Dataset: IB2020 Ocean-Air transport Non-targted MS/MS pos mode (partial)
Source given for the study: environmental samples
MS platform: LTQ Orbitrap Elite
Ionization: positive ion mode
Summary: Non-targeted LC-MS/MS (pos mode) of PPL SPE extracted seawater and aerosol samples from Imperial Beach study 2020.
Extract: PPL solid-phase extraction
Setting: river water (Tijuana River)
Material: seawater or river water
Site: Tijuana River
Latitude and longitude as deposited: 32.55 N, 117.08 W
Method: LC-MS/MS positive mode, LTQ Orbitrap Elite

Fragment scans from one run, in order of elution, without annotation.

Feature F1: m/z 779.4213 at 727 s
659.4660	2
660.4650	1
779.4183	100

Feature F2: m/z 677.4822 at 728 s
677.4780	100

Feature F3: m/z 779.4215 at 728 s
659.4726	2
660.4652	1
779.4189	100

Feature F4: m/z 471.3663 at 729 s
471.3640	100

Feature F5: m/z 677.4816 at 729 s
309.2774	1
677.4784	100

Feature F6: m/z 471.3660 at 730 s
471.3642	100

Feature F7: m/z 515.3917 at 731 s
515.2607	3
515.3902	100

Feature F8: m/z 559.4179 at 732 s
559.2799	6
559.4158	100
559.5239	3

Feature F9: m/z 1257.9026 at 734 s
88.0209	1
92.9419	1
98.0165	1
153.0243	1
225.1456	1
283.1273	1
318.2484	2
325.2379	1
464.7550	1
472.8796	1
500.0461	1
515.2635	1
538.2477	1
712.2172	1
834.4473	1
941.0424	1
974.7318	1
1041.9746	1
1257.8947	100

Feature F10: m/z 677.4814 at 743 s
436.2842	1
677.4781	100

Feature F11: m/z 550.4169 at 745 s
58.0085	18
60.8910	17
71.0412	23
73.0671	23
89.0075	21
95.8843	20
210.9781	20
217.0051	21
269.7828	21
379.7825	19
463.9008	31
491.0006	21
495.5271	20
531.3327	19
550.4088	100

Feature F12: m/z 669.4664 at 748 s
284.2647	1
312.2961	1
669.4621	100

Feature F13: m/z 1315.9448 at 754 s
62.0450	2
223.9397	2
246.1464	2
331.1969	2
332.1298	2
468.4344	2
720.1024	2
837.2147	3
1066.7694	2
1193.0260	2
1315.9349	100

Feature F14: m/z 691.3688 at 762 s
307.2621	3
309.2777	35
311.2933	6
449.2946	2
450.3000	4
451.3015	2
571.4158	3
572.4121	2
691.3596	100

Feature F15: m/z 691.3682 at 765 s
75.8906	14
98.0014	13
127.8772	13
131.8961	13
163.2136	19
171.1240	15
211.9038	13
279.2166	13
362.3029	16
374.1658	14
377.9487	15
383.2423	13
402.9274	15
405.2704	92
406.2751	15
419.1302	13
440.9310	13
466.0336	13
571.4117	100
572.4116	15
619.3598	13
621.0099	13
623.5271	15
633.7452	15
665.0456	15
683.4597	13

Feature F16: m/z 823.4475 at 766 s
50.9518	1
68.9629	1
69.8944	1
106.1470	1
145.8739	1
149.8906	1
172.9177	1
236.2965	1
261.0830	1
362.7725	1
374.4626	1
466.4962	1
479.9827	1
502.3275	1
518.3669	1
560.3021	1
643.4405	1
684.1272	1
703.4871	3
788.5352	1
823.4419	100

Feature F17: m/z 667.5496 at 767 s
283.2624	1
311.2926	1
667.5463	100

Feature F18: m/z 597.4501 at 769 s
339.2493	8
340.2523	2
341.2649	32
342.2683	7
597.4467	100

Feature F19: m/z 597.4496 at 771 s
339.2492	10
340.2526	2
341.2649	45
342.2682	9
597.4470	100

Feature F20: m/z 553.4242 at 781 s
295.2236	8
296.2272	1
297.1829	3
297.2391	22
298.2425	4
553.4214	100

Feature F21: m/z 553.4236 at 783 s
295.2234	7
296.2267	1
297.1862	2
297.2390	26
298.2424	4
553.4209	100

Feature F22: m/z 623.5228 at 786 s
283.2623	2
370.3299	1
623.5195	100

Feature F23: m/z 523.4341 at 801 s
355.2437	1
523.4315	100

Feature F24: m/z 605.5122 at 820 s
605.5090	100

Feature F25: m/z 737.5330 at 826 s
62.9953	1
73.9102	1
169.0178	1
185.9863	1
189.9909	1
223.1647	1
228.0926	1
333.2392	4
427.2745	3
563.4942	1
610.2964	1
665.4241	1
672.2827	1
737.5239	100

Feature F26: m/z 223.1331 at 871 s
95.0847	12
107.0850	14
109.0638	16
109.1005	13
117.0540	100
121.1004	24
131.0849	22
135.0801	18
135.1165	19
145.1007	37
149.0592	17
149.0955	66
149.1321	22
163.0573	13
163.0749	35
163.1114	67
163.1477	27
167.0697	20
173.0951	20
177.0904	17
177.1269	14
181.0844	14
181.1213	15
191.1059	94
191.1420	12
205.0849	15
205.1215	48
205.1579	33
